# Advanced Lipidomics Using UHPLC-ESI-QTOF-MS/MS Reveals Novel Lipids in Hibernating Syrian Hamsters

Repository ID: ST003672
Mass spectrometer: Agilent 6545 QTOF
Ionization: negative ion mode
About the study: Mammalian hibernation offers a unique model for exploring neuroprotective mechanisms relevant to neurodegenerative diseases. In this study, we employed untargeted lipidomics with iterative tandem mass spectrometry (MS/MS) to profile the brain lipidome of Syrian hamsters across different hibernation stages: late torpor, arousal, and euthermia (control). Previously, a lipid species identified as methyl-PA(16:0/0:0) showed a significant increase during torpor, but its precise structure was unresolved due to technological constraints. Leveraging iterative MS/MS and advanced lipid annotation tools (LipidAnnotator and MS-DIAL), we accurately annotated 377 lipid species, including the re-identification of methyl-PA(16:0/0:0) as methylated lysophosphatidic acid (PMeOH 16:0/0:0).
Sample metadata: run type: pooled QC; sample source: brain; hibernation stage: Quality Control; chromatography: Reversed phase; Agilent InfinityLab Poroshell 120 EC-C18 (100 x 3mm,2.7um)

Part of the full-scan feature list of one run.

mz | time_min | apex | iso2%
687.541 | 3.27 | 1.9e3 | -
567.250 | 3.27 | 1.7e3 | 48
913.496 | 3.27 | 1.4e3 | -
471.248 | 3.27 | 1.3e3 | -
483.210 | 3.27 | 1.2e3 | -
365.231 | 3.27 | 1.1e3 | -
341.269 | 3.27 | 1.1e3 | -
971.726 | 3.27 | 1.1e3 | -
789.484 | 3.27 | 1.1e3 | -
381.174 | 3.27 | 9.5e2 | -
707.481 | 3.27 | 9.1e2 | -
346.261 | 3.27 | 8.9e2 | -
889.724 | 3.27 | 8.8e2 | -
461.229 | 3.27 | 8.8e2 | -
1053.730 | 3.27 | 8.7e2 | -
621.503 | 3.27 | 8.7e2 | -
543.230 | 3.27 | 8.1e2 | -
280.237 | 3.27 | 8.1e2 | -
393.250 | 3.27 | 7.5e2 | -
499.263 | 3.27 | 7.5e2 | -
609.260 | 3.28 | 3.7e3 | -
366.226 | 3.28 | 2.9e3 | -
701.557 | 3.28 | 2.3e3 | 27
347.257 | 3.28 | 2.3e3 | -
321.240 | 3.28 | 1.3e3 | -
620.501 | 3.28 | 1.2e3 | -
439.238 | 3.28 | 9.0e2 | -
403.210 | 3.28 | 7.6e2 | -
463.326 | 3.28 | 8.3e2 | -
565.212 | 3.29 | 7.6e2 | -
635.501 | 3.30 | 2.1e3 | -
717.504 | 3.30 | 1.0e3 | -
429.247 | 3.31 | 2.6e3 | 81
495.270 | 3.31 | 2.4e3 | -
439.260 | 3.31 | 1.3e3 | -
367.239 | 3.31 | 1.0e3 | -
416.242 | 3.31 | 9.6e2 | -
577.273 | 3.32 | 1.2e3 | -
659.275 | 3.32 | 8.5e2 | -
606.546 | 3.33 | 5.9e3 | 12
656.561 | 3.33 | 1.7e3 | -
360.267 | 3.34 | 9.1e2 | -
324.291 | 3.36 | 4.5e3 | -
562.313 | 3.36 | 1.6e3 | -
282.956 | 3.36 | 1.2e3 | -
644.314 | 3.36 | 8.8e2 | -
585.509 | 3.39 | 3.0e3 | -
613.540 | 3.39 | 2.7e3 | -
375.272 | 3.39 | 2.6e3 | 31
441.280 | 3.39 | 1.8e3 | -
423.270 | 3.39 | 1.7e3 | -
397.274 | 3.39 | 1.5e3 | -
395.278 | 3.39 | 1.2e3 | -
599.524 | 3.39 | 7.5e2 | -
611.525 | 3.40 | 3.6e3 | -
228.938 | 3.41 | 1.5e3 | -
439.306 | 3.41 | 1.4e3 | -
434.327 | 3.42 | 5.5e3 | -
316.264 | 3.43 | 4.1e3 | -
463.306 | 3.43 | 2.7e3 | -
530.324 | 3.43 | 1.0e3 | -
1006.009 | 3.43 | 1.0e3 | -
154.947 | 3.43 | 7.8e2 | -
664.380 | 3.44 | 4.4e3 | -
152.992 | 3.44 | 4.2e3 | -
111.004 | 3.44 | 2.3e3 | -
608.371 | 3.44 | 8.9e2 | -
514.324 | 3.44 | 8.8e2 | -
319.263 | 3.45 | 3.0e3 | -
746.383 | 3.45 | 2.4e3 | -
151.995 | 3.45 | 2.3e3 | -
519.272 | 3.45 | 9.8e2 | -
828.386 | 3.46 | 8.0e2 | -
471.334 | 3.47 | 2.0e3 | -
588.327 | 3.47 | 1.3e3 | -
519.291 | 3.47 | 9.2e2 | -
670.331 | 3.47 | 8.4e2 | -
156.943 | 3.48 | 8.9e2 | -
450.298 | 3.49 | 1.0e3 | -
132.923 | 3.51 | 9.8e2 | -
637.540 | 3.52 | 8.1e2 | -
395.279 | 3.53 | 5.2e3 | -
459.237 | 3.53 | 1.1e3 | -
578.285 | 3.53 | 1.1e3 | -
309.172 | 3.53 | 9.5e2 | -
890.322 | 3.53 | 8.9e2 | -
403.307 | 3.53 | 8.0e2 | -
305.215 | 3.53 | 6.1e3 | -
599.525 | 3.53 | 5.3e3 | 12
413.234 | 3.53 | 5.2e3 | 9
726.318 | 3.53 | 4.7e3 | 10
391.232 | 3.53 | 4.1e3 | -
422.274 | 3.53 | 3.8e3 | -
409.242 | 3.53 | 3.3e3 | 38
808.321 | 3.53 | 2.9e3 | -
667.532 | 3.53 | 2.6e3 | -
374.275 | 3.53 | 2.5e3 | -
319.231 | 3.53 | 2.5e3 | -
396.279 | 3.53 | 2.3e3 | -
707.545 | 3.53 | 2.3e3 | -
666.297 | 3.53 | 2.1e3 | -
297.152 | 3.53 | 2.1e3 | -
1024.041 | 3.53 | 1.9e3 | -
355.267 | 3.53 | 1.7e3 | -
659.546 | 3.53 | 1.6e3 | -
983.607 | 3.53 | 1.4e3 | -
748.300 | 3.53 | 1.4e3 | -
502.291 | 3.53 | 1.3e3 | -
961.625 | 3.53 | 1.3e3 | -
670.311 | 3.53 | 1.2e3 | -
830.301 | 3.53 | 1.1e3 | -
626.268 | 3.53 | 1.0e3 | -
666.536 | 3.53 | 9.4e2 | -
600.268 | 3.53 | 8.9e2 | -
507.353 | 3.53 | 8.8e2 | -
687.540 | 3.53 | 8.6e2 | -
682.271 | 3.53 | 8.4e2 | -
688.268 | 3.53 | 7.7e2 | -
752.312 | 3.53 | 7.5e2 | -
1065.610 | 3.53 | 7.4e2 | -
613.540 | 3.54 | 4.4e3 | -
293.177 | 3.54 | 2.5e3 | -
441.278 | 3.54 | 2.3e3 | -
588.307 | 3.54 | 1.9e3 | -
265.148 | 3.54 | 1.5e3 | -
471.276 | 3.54 | 1.5e3 | -
449.257 | 3.54 | 1.4e3 | -
394.282 | 3.54 | 1.3e3 | -
351.251 | 3.54 | 1.1e3 | -
440.285 | 3.54 | 1.0e3 | -
329.269 | 3.54 | 9.5e2 | -
531.268 | 3.54 | 9.4e2 | -
611.525 | 3.54 | 8.6e2 | -
660.288 | 3.54 | 7.5e2 | -
932.312 | 3.54 | 7.5e2 | -
608.393 | 3.55 | 3.0e3 | -
399.269 | 3.55 | 2.0e3 | -
530.272 | 3.55 | 7.7e2 | -
466.310 | 3.56 | 1.8e3 | -
421.277 | 3.56 | 1.0e3 | -
565.286 | 3.56 | 9.8e2 | -
358.251 | 3.56 | 8.9e2 | -
435.287 | 3.57 | 4.3e3 | -
469.299 | 3.57 | 9.4e2 | -
439.306 | 3.58 | 1.8e3 | -
410.327 | 3.58 | 7.7e2 | -
556.340 | 3.59 | 1.1e3 | -
405.249 | 3.59 | 8.8e2 | -
373.307 | 3.60 | 2.1e3 | -
588.327 | 3.63 | 1.9e3 | -
397.295 | 3.63 | 1.2e3 | -
670.330 | 3.64 | 1.4e3 | -
200.892 | 3.64 | 1.3e3 | -
169.984 | 3.66 | 1.0e3 | -
424.306 | 3.67 | 8.0e2 | -
375.291 | 3.68 | 1.7e3 | -
449.286 | 3.68 | 9.4e2 | -
391.261 | 3.68 | 1.5e3 | 38
715.973 | 3.70 | 1.7e3 | -
176.948 | 3.70 | 1.1e3 | -
188.959 | 3.73 | 8.6e2 | -
514.324 | 3.73 | 7.6e2 | -
399.321 | 3.75 | 1.3e3 | -
469.006 | 3.77 | 1.2e3 | -
511.016 | 3.78 | 1.8e3 | -
593.020 | 3.81 | 1.4e3 | -
160.934 | 3.81 | 8.3e2 | -
143.991 | 3.82 | 1.8e3 | -
110.007 | 3.83 | 1.2e3 | -
149.978 | 3.83 | 2.1e3 | -
172.998 | 3.83 | 8.1e2 | -
551.010 | 3.83 | 7.6e2 | -
383.295 | 3.84 | 1.4e3 | -
532.340 | 3.85 | 8.1e2 | -
156.942 | 3.87 | 1.1e3 | -
415.281 | 3.87 | 8.7e2 | -
441.321 | 3.88 | 1.1e3 | -
519.292 | 3.88 | 9.5e2 | -
572.312 | 3.88 | 7.8e2 | -
546.317 | 3.88 | 4.5e3 | 7
628.320 | 3.88 | 2.8e3 | -
468.281 | 3.88 | 1.8e3 | -
710.324 | 3.88 | 1.5e3 | -
792.326 | 3.88 | 1.2e3 | -
515.350 | 3.88 | 8.8e2 | -
1006.009 | 3.89 | 1.5e3 | -
517.298 | 3.89 | 1.1e3 | -
242.176 | 3.92 | 3.3e3 | -
321.279 | 3.93 | 1.9e3 | -
157.123 | 3.93 | 1.4e3 | -
363.290 | 3.93 | 1.4e3 | -
437.286 | 3.93 | 7.8e2 | -
653.265 | 3.95 | 7.7e2 | -
693.278 | 3.96 | 2.2e3 | -
405.259 | 3.96 | 1.5e3 | -
735.267 | 3.96 | 1.3e3 | -
611.276 | 3.97 | 5.5e3 | 7
368.241 | 3.97 | 3.3e3 | -
407.281 | 3.97 | 2.3e3 | -
393.268 | 3.97 | 1.5e3 | 54
469.301 | 3.97 | 1.2e3 | -
501.277 | 3.97 | 1.0e3 | -
959.517 | 3.97 | 1.0e3 | -
490.329 | 3.97 | 9.9e2 | -
793.515 | 3.97 | 9.6e2 | -
390.265 | 3.97 | 9.0e2 | -
875.517 | 3.97 | 8.6e2 | -
523.256 | 3.97 | 8.0e2 | -
977.773 | 3.97 | 7.8e2 | -
671.212 | 3.97 | 7.8e2 | -
1141.776 | 3.97 | 7.7e2 | -
407.221 | 3.97 | 7.4e2 | -
691.553 | 3.98 | 5.8e3 | 22
753.523 | 3.98 | 4.7e3 | 14
703.573 | 3.98 | 4.2e3 | 21
1204.264 | 3.98 | 4.0e3 | -
689.557 | 3.98 | 3.4e3 | -
379.253 | 3.98 | 3.2e3 | -
835.526 | 3.98 | 2.9e3 | 15
509.432 | 3.98 | 2.8e3 | -
487.261 | 3.98 | 2.4e3 | 25
421.298 | 3.98 | 2.3e3 | 64
349.273 | 3.98 | 2.1e3 | -
555.264 | 3.98 | 1.6e3 | -
917.528 | 3.98 | 1.4e3 | -
473.265 | 3.98 | 1.4e3 | -
493.340 | 3.98 | 1.3e3 | 76
281.588 | 3.98 | 1.2e3 | -
341.222 | 3.98 | 1.2e3 | -
367.247 | 3.98 | 1.1e3 | -
541.368 | 3.98 | 1.0e3 | -
323.256 | 3.98 | 1.0e3 | -
383.188 | 3.98 | 9.0e2 | -
622.515 | 3.98 | 8.8e2 | -
1059.775 | 3.98 | 8.4e2 | -
391.261 | 3.98 | 3.3e3 | -
569.265 | 3.98 | 1.9e3 | 60
405.260 | 3.98 | 1.6e3 | -
651.268 | 3.98 | 1.2e3 | -
694.281 | 3.98 | 8.8e2 | -
637.270 | 3.98 | 8.4e2 | -
505.228 | 3.98 | 7.8e2 | -
423.225 | 3.98 | 7.5e2 | -
817.269 | 3.99 | 8.9e2 | -
610.577 | 4.00 | 2.7e3 | -
373.295 | 4.03 | 5.7e3 | -
441.297 | 4.03 | 9.3e2 | -
160.934 | 4.04 | 9.6e2 | -
318.279 | 4.05 | 2.8e3 | -
473.285 | 4.08 | 3.6e3 | -
491.358 | 4.08 | 2.3e3 | -
729.588 | 4.08 | 1.1e3 | -
417.277 | 4.08 | 8.7e2 | -
407.268 | 4.09 | 3.5e3 | -
555.288 | 4.09 | 2.0e3 | -
637.291 | 4.09 | 1.6e3 | -
717.569 | 4.09 | 1.5e3 | 25
405.271 | 4.09 | 1.3e3 | -
719.292 | 4.09 | 1.1e3 | -
1006.009 | 4.09 | 9.3e2 | -
619.565 | 4.09 | 8.4e2 | -
369.300 | 4.10 | 1.6e3 | -
375.288 | 4.10 | 1.1e3 | -
715.571 | 4.10 | 1.0e3 | -
169.984 | 4.10 | 7.9e2 | -
466.309 | 4.11 | 3.9e3 | -
394.257 | 4.11 | 9.1e2 | -
412.343 | 4.12 | 3.7e3 | -
468.282 | 4.14 | 2.2e3 | -
595.530 | 4.14 | 9.8e2 | -
385.293 | 4.14 | 9.4e2 | -
265.253 | 4.15 | 4.0e3 | -
375.267 | 4.15 | 2.5e3 | 37
623.561 | 4.15 | 1.2e3 | -
433.292 | 4.15 | 1.1e3 | -
339.290 | 4.16 | 8.6e2 | -
403.304 | 4.18 | 4.1e3 | 50
667.587 | 4.18 | 2.1e3 | 23
477.288 | 4.18 | 1.1e3 | -
422.312 | 4.18 | 8.7e2 | -
534.356 | 4.18 | 8.6e2 | -
423.309 | 4.19 | 2.7e3 | 66
419.262 | 4.19 | 1.8e3 | -
437.274 | 4.19 | 1.4e3 | 34
468.281 | 4.22 | 2.1e3 | -
403.264 | 4.22 | 1.3e3 | -
487.261 | 4.22 | 7.4e2 | -
493.352 | 4.22 | 8.8e2 | -
110.007 | 4.23 | 8.8e2 | -
465.356 | 4.23 | 7.4e2 | -
355.320 | 4.24 | 2.0e3 | -
521.274 | 4.24 | 1.6e3 | -
297.279 | 4.25 | 3.9e3 | -
146.966 | 4.26 | 2.3e3 | -
228.938 | 4.26 | 1.7e3 | -
517.298 | 4.26 | 8.3e2 | -
443.337 | 4.27 | 4.0e3 | -
381.337 | 4.28 | 2.2e3 | -
385.310 | 4.28 | 1.5e3 | -
508.349 | 4.29 | 1.0e3 | -
451.302 | 4.30 | 3.7e3 | -
101.933 | 4.30 | 3.0e3 | -
293.177 | 4.30 | 2.9e3 | -
422.313 | 4.30 | 2.0e3 | -
429.013 | 4.30 | 1.5e3 | -
487.267 | 4.30 | 1.5e3 | -
431.337 | 4.30 | 1.4e3 | -
387.025 | 4.31 | 3.6e3 | -
468.281 | 4.31 | 3.5e3 | -
511.016 | 4.31 | 3.2e3 | -
469.306 | 4.31 | 3.0e3 | -
722.598 | 4.31 | 2.6e3 | -
439.270 | 4.31 | 2.5e3 | -
183.004 | 4.31 | 1.4e3 | -
675.021 | 4.31 | 1.2e3 | -
345.014 | 4.31 | 1.2e3 | -
457.225 | 4.31 | 1.1e3 | -
415.573 | 4.31 | 8.4e2 | -
445.313 | 4.31 | 8.2e2 | -
581.394 | 4.31 | 8.0e2 | -
422.996 | 4.31 | 7.7e2 | -
424.311 | 4.32 | 4.1e3 | -
319.231 | 4.32 | 3.7e3 | -
297.152 | 4.32 | 3.5e3 | -
402.307 | 4.32 | 3.3e3 | -
305.022 | 4.32 | 2.9e3 | -
469.026 | 4.32 | 2.8e3 | -
593.019 | 4.32 | 2.6e3 | -
265.147 | 4.32 | 2.6e3 | -
477.288 | 4.32 | 2.5e3 | -
223.019 | 4.32 | 2.0e3 | -
743.601 | 4.32 | 1.7e3 | -
715.608 | 4.32 | 1.6e3 | -
450.305 | 4.32 | 1.6e3 | -
759.561 | 4.32 | 1.5e3 | -
763.607 | 4.32 | 1.4e3 | -
717.009 | 4.32 | 1.0e3 | -
471.002 | 4.32 | 9.4e2 | -
306.995 | 4.32 | 9.2e2 | -
492.969 | 4.32 | 9.0e2 | -
461.271 | 4.32 | 8.6e2 | -
633.013 | 4.32 | 8.1e2 | -
683.582 | 4.32 | 8.0e2 | -
418.137 | 4.32 | 2.0e3 | -
182.970 | 4.32 | 1.8e3 | -
309.172 | 4.32 | 1.1e3 | -
132.923 | 4.32 | 1.1e3 | -
485.307 | 4.32 | 8.9e2 | -
441.032 | 4.32 | 8.7e2 | -
446.962 | 4.32 | 8.6e2 | -
841.000 | 4.32 | 7.5e2 | -
437.274 | 4.33 | 6.2e3 | -
551.011 | 4.33 | 1.3e3 | -
427.017 | 4.33 | 1.1e3 | -
364.959 | 4.33 | 9.5e2 | -
294.180 | 4.33 | 7.8e2 | -
534.355 | 4.34 | 1.5e3 | -
997.012 | 4.35 | 1.4e3 | -
408.283 | 4.35 | 1.4e3 | -
455.277 | 4.37 | 1.5e3 | -
655.586 | 4.37 | 1.1e3 | -
445.255 | 4.37 | 9.0e2 | -
401.337 | 4.38 | 3.1e3 | -
213.058 | 4.38 | 9.7e2 | -
383.315 | 4.39 | 1.9e3 | -
236.078 | 4.41 | 3.5e3 | -
142.020 | 4.41 | 1.3e3 | -
185.944 | 4.42 | 9.3e2 | -
806.987 | 4.50 | 9.7e2 | -
461.334 | 4.51 | 1.0e3 | -
398.334 | 4.51 | 9.4e2 | -
347.010 | 4.52 | 3.3e3 | -
1062.018 | 4.54 | 1.2e3 | -
431.337 | 4.55 | 3.9e3 | -
200.892 | 4.55 | 8.3e2 | -
170.832 | 4.56 | 1.4e3 | -
369.336 | 4.56 | 1.2e3 | -
1073.010 | 4.56 | 8.9e2 | -
460.329 | 4.57 | 3.8e3 | -
397.331 | 4.57 | 3.0e3 | -
469.352 | 4.57 | 1.3e3 | -
169.983 | 4.57 | 9.1e2 | -
579.359 | 4.58 | 9.0e2 | -
543.383 | 4.59 | 3.4e3 | -
606.378 | 4.59 | 1.1e3 | -
629.399 | 4.59 | 7.8e2 | -
168.835 | 4.60 | 9.9e2 | -
476.990 | 4.63 | 8.0e2 | -
569.399 | 4.65 | 1.7e3 | -
188.959 | 4.65 | 9.0e2 | -
349.310 | 4.67 | 1.1e3 | -
1006.008 | 4.68 | 1.4e3 | -
146.966 | 4.69 | 2.5e3 | -
915.597 | 4.71 | 1.9e3 | 23
387.326 | 4.71 | 1.8e3 | -
414.358 | 4.75 | 1.8e3 | -
457.352 | 4.75 | 9.5e2 | -
901.543 | 4.77 | 1.3e3 | -
361.311 | 4.78 | 7.4e2 | -
419.301 | 4.80 | 8.5e2 | -
